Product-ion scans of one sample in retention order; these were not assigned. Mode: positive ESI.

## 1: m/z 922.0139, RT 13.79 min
strong (>30%): 922.011
medium (5-30%): 622.034
weak (<5%): 199.048 228.970 300.106 305.259 451.958 461.464 644.029 757.949

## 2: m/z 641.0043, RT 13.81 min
strong (>30%): 602.024
medium (5-30%): 415.973 455.982 538.016 582.008 603.042 641.003
weak (<5%): 518.006 567.486 601.950

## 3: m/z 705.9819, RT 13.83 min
strong (>30%): 602.028 644.010 705.979
medium (5-30%): 456.955 622.025 645.014 685.975
weak (<5%): 508.791 583.031 660.963

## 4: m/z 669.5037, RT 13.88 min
strong (>30%): 622.029
medium (5-30%): 395.992 539.988 602.013 623.026 624.033
weak (<5%): 275.232 504.956 538.902 549.471

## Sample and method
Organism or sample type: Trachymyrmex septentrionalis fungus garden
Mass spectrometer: maXis
This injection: time: day 2; material: fungus garden; extract: dichloromethane:methanol 2:1; treatment: Trichoderma sp. JKS1884
Project: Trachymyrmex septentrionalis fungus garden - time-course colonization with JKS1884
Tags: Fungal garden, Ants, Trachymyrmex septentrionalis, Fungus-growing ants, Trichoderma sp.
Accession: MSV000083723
